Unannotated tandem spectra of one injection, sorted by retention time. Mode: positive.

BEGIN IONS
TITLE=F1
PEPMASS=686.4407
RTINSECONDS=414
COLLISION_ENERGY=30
73.047 3
91.057 1
149.046 1
187.112 1
225.044 1
239.095 1
264.270 1
265.273 1
282.280 2
283.283 2
285.012 1
287.008 1
300.290 1
301.293 1
341.020 1
343.016 1
355.070 1
357.070 1
359.029 2
360.032 1
361.027 3
686.441 100
END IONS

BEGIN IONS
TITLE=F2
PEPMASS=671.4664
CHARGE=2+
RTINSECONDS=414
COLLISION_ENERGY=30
145.102 11
147.117 10
149.133 21
155.011 28
159.118 9
161.134 13
163.149 6
173.134 25
177.112 10
187.150 12
225.043 7
233.226 9
239.238 18
243.212 13
261.222 94
262.228 9
264.270 11
282.281 25
283.288 10
294.309 6
300.290 10
313.276 33
317.249 43
335.261 20
454.854 6
551.508 22
573.489 100
574.494 30
634.609 9
652.625 10
653.622 7
780.356 7
922.547 8
1010.585 7
1102.752 8
1198.951 7
END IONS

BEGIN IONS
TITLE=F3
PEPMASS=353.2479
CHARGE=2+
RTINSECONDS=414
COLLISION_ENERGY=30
81.070 18
83.086 17
85.101 25
86.105 3
95.086 35
97.102 6
100.076 4
103.076 20
109.102 16
113.964 5
123.117 9
125.729 3
146.975 12
169.991 7
206.000 4
245.175 4
309.155 4
310.170 5
311.167 62
312.172 9
328.182 8
329.128 4
329.179 100
330.182 14
337.183 4
347.189 19
348.192 4
351.196 3
367.195 5
370.207 4
384.208 3
385.204 38
386.208 11
393.223 7
426.232 13
427.236 4
END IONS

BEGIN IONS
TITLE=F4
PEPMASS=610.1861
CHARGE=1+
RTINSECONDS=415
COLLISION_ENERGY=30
73.047 56
91.058 33
114.074 17
149.045 25
167.056 17
190.073 5
221.085 30
222.086 3
225.042 7
239.096 44
240.096 7
267.002 3
268.980 4
281.051 12
285.011 73
286.011 11
299.063 49
300.062 7
308.028 3
339.039 3
344.978 15
355.071 100
356.071 21
359.031 3
384.146 4
385.148 3
400.986 15
415.037 9
418.996 21
419.996 4
440.209 8
441.212 13
496.270 9
497.275 19
498.278 3
549.241 9
END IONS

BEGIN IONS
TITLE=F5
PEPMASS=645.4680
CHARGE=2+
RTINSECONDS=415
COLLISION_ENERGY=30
177.112 100
221.139 28
226.362 18
226.943 17
262.254 40
472.170 20
551.212 23
END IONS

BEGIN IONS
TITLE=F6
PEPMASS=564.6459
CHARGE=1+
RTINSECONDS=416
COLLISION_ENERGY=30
85.101 1
89.060 1
133.085 1
282.281 2
310.311 2
428.183 1
564.646 100
END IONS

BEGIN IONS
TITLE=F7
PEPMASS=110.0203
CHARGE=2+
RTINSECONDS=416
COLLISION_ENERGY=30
68.994 4
77.001 3
77.500 3
77.999 65
78.500 4
86.007 4
86.506 4
87.004 100
87.505 5
88.004 4
89.507 56
90.008 4
96.010 2
98.014 2
98.512 56
99.014 4
99.512 5
110.020 31
113.964 36
131.975 12
154.991 6
END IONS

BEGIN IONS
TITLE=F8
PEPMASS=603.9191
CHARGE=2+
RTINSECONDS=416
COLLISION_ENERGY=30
133.086 44
177.113 19
221.138 9
333.189 14
377.216 8
499.215 18
529.224 24
545.219 100
555.205 8
573.215 33
585.570 10
605.420 12
613.340 7
657.371 15
701.395 22
745.420 38
746.424 8
789.443 32
790.448 11
833.472 25
834.477 14
837.592 8
877.500 26
878.508 12
881.618 15
882.620 7
921.529 16
922.542 10
925.645 22
926.649 9
969.670 24
970.679 13
1013.681 23
1014.701 15
1057.727 20
1189.795 8
END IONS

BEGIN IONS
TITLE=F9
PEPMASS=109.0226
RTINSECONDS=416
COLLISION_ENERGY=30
42.034 26
68.993 3
77.001 4
77.999 48
86.007 9
87.004 100
96.010 3
98.014 4
109.023 3
END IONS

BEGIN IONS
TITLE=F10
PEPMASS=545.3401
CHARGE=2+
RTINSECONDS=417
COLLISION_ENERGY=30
119.086 5
121.102 10
131.086 3
133.102 4
135.117 6
147.118 2
149.133 3
161.134 2
261.221 3
329.119 3
331.134 7
332.157 7
333.152 100
334.155 19
335.260 4
374.177 4
375.163 5
407.193 2
END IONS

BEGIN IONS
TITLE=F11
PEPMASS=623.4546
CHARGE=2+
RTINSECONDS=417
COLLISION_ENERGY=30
133.086 50
150.417 3
177.112 16
217.878 3
253.181 4
335.827 4
499.216 9
517.224 14
518.233 5
527.209 4
529.227 12
530.229 4
545.220 100
546.225 33
555.207 6
563.221 5
564.237 5
573.216 37
574.219 12
577.250 7
595.254 8
605.242 69
606.245 19
621.431 3
END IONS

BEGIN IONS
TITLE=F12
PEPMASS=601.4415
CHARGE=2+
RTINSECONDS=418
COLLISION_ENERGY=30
131.071 9
133.086 100
134.090 9
135.118 10
137.133 6
138.093 15
139.077 4
139.096 7
146.094 4
155.100 9
177.113 39
178.116 4
221.139 7
295.313 6
335.731 4
463.353 4
470.781 4
END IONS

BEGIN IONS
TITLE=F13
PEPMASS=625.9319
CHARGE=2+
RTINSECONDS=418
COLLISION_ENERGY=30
133.086 100
164.591 19
177.113 53
221.140 13
333.191 27
377.215 31
421.243 18
538.259 13
547.225 33
607.249 27
613.342 14
657.370 18
701.397 37
745.422 47
789.448 66
790.456 24
833.474 64
834.476 27
877.502 67
878.499 26
881.619 29
882.624 13
921.531 48
922.536 23
925.645 40
926.650 19
965.553 32
966.556 16
969.672 52
970.680 26
1013.701 63
1014.701 32
1057.730 51
1058.736 29
1101.755 40
1102.753 23
END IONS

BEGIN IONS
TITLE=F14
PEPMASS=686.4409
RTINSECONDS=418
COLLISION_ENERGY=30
73.047 3
91.058 1
149.045 1
221.085 1
225.043 1
239.096 1
264.270 1
282.280 1
283.284 1
285.010 1
300.291 1
342.019 1
343.015 1
355.072 1
357.069 1
359.028 2
360.030 1
361.027 2
686.441 100
END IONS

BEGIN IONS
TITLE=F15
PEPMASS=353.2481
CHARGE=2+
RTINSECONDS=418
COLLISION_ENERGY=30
81.070 27
83.086 17
85.101 30
95.086 39
96.089 3
97.102 11
103.076 18
109.102 21
111.117 4
113.964 6
123.117 8
137.133 3
146.975 13
169.991 9
239.238 4
309.153 3
310.171 5
311.168 41
311.210 3
312.171 7
327.183 4
328.182 9
329.179 100
330.181 19
346.192 3
347.189 22
350.190 4
351.198 7
367.194 6
370.207 11
385.205 40
386.208 9
393.222 26
394.223 5
426.232 21
427.235 5
END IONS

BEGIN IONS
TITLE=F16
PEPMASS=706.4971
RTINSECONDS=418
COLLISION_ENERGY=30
164.093 2
184.074 3
439.205 16
440.207 2
495.267 100
496.271 18
551.330 54
552.334 12
607.392 12
608.394 3
END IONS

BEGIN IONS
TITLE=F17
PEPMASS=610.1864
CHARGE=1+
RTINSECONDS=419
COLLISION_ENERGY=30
73.047 51
91.058 33
114.074 16
149.045 21
167.056 17
190.072 4
221.085 28
222.087 3
225.044 4
239.096 40
240.098 5
267.001 4
268.978 5
281.052 12
285.011 78
286.011 9
299.063 46
300.063 7
308.028 3
339.041 3
344.977 13
355.071 100
356.072 21
359.030 3
373.082 3
400.985 14
401.988 4
415.036 8
418.997 20
419.997 5
440.208 9
441.212 12
496.271 9
497.273 18
498.278 3
549.243 10
END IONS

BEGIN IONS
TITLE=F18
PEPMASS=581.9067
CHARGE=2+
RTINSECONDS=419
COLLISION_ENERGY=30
133.086 100
160.077 14
177.113 36
221.140 13
289.161 9
298.312 37
311.296 29
333.189 18
377.215 26
419.227 11
613.341 24
652.912 9
657.366 43
658.370 17
701.392 60
702.402 18
745.424 67
746.427 28
789.449 67
790.459 27
833.474 52
834.470 16
837.600 29
838.608 11
877.502 38
881.627 42
882.628 13
921.520 11
925.643 51
926.654 21
969.674 58
970.677 26
1013.687 40
1014.698 21
1145.773 12
1146.786 12
END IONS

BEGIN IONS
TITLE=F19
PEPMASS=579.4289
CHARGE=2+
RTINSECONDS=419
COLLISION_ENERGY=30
121.103 5
123.117 6
125.531 4
131.071 5
133.086 100
134.090 9
135.117 5
155.100 7
168.108 7
177.112 30
202.233 4
203.885 5
221.140 6
223.216 5
346.409 4
394.565 5
519.241 10
END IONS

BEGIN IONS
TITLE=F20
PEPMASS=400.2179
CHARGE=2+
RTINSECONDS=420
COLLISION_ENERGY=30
88.557 6
91.055 7
109.102 6
124.999 7
130.857 6
133.103 6
147.117 100
148.121 7
161.133 8
162.727 6
184.074 38
185.077 8
264.271 30
265.273 7
296.298 11
301.888 6
336.327 13
352.678 9
400.217 10
473.154 17
491.165 57
492.163 15
508.485 6
514.180 18
547.228 60
548.231 24
570.247 13
588.252 33
589.264 18
611.267 12
END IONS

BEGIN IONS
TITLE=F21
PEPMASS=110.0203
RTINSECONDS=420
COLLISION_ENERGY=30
42.034 28
68.994 3
77.001 2
77.999 58
86.007 3
87.004 100
88.004 5
90.008 3
96.010 3
98.014 2
99.014 4
110.020 26
END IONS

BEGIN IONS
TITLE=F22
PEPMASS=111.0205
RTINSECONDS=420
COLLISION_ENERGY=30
42.034 30
68.993 3
77.999 49
87.004 100
88.004 14
89.002 4
90.008 7
96.009 3
97.010 3
99.014 8
111.020 9
END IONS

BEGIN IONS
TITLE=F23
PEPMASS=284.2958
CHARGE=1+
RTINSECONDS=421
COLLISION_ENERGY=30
116.107 1
284.296 100
END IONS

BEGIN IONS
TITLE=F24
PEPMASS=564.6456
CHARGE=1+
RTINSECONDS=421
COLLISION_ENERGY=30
89.060 1
278.286 1
282.279 2
310.312 2
564.646 100
END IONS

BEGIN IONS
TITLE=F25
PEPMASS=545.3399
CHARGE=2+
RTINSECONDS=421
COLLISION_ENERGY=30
119.086 4
121.065 3
121.102 9
131.086 2
133.087 7
133.102 4
135.117 5
145.101 3
147.118 4
149.134 3
165.092 3
247.207 2
261.221 2
291.233 5
329.121 3
331.134 9
332.157 9
333.100 2
333.152 100
333.204 3
334.156 20
335.260 4
374.178 4
375.163 5
407.189 3
410.162 3
END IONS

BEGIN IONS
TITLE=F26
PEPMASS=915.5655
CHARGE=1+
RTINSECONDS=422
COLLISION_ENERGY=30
317.210 7
480.252 7
503.246 26
504.251 7
521.256 19
533.220 9
547.236 25
548.241 11
549.251 57
550.254 93
551.260 62
552.274 37
553.281 7
565.246 54
566.248 12
577.246 36
578.249 68
579.259 100
580.265 34
581.275 7
593.255 8
594.274 7
606.249 31
607.256 60
608.262 32
609.270 59
610.275 84
611.277 32
621.238 17
636.470 8
637.265 29
638.269 55
639.274 77
640.277 16
799.554 7
885.557 8
END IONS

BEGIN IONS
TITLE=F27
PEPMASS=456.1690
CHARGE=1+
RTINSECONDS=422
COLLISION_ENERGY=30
170.027 17
203.073 35
204.943 29
209.949 22
211.053 34
217.016 26
221.084 52
227.001 19
240.033 23
241.016 24
242.996 70
244.100 42
244.264 25
245.268 31
250.976 46
257.012 25
261.007 45
273.080 43
280.027 34
281.060 15
284.023 100
299.059 72
300.056 16
313.075 52
314.111 17
317.069 73
319.085 30
321.055 20
325.050 24
335.080 18
340.085 52
342.102 29
354.101 20
358.096 36
373.132 17
381.112 21
END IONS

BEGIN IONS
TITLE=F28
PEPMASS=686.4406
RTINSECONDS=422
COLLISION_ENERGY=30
73.047 3
91.057 1
149.045 1
187.112 1
225.043 1
239.096 1
264.270 1
265.275 1
282.280 2
283.281 1
285.010 1
341.021 1
343.015 1
357.070 1
359.031 2
360.031 2
361.028 3
402.986 1
667.640 1
686.441 100
END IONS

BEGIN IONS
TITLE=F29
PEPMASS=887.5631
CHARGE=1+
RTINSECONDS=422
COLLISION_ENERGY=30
317.209 6
475.212 4
503.248 6
515.245 7
520.244 5
521.249 7
531.240 29
532.244 18
533.251 4
536.242 4
547.235 24
548.239 78
549.244 100
550.250 33
551.251 4
559.236 17
560.239 11
579.258 4
580.265 13
581.268 14
582.271 3
591.261 44
592.265 33
593.270 8
606.247 4
607.255 27
608.260 75
609.266 98
610.271 42
611.275 6
611.467 6
633.450 6
828.558 5
859.568 8
860.571 5
887.562 6
END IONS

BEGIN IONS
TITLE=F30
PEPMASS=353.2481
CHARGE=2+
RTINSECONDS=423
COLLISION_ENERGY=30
81.070 24
83.086 13
85.102 20
87.565 4
95.086 29
97.102 7
103.076 22
109.102 15
123.117 8
146.975 13
164.983 5
166.875 5
194.902 4
310.173 6
311.167 42
312.171 9
328.182 10
329.179 100
329.217 3
330.182 20
347.189 20
348.191 5
355.187 5
367.193 6
370.205 8
385.205 42
386.209 9
426.232 13
433.419 4
484.413 4
END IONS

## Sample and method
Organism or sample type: Acinetobacter johnsonii
Instrument: Thermo Orbitrap Exploris 120
Group: psychrophile
Strain: isolate F22
Material: sterilized milk culture
Treatment: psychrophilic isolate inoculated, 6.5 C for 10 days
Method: positive ion mode
Sample: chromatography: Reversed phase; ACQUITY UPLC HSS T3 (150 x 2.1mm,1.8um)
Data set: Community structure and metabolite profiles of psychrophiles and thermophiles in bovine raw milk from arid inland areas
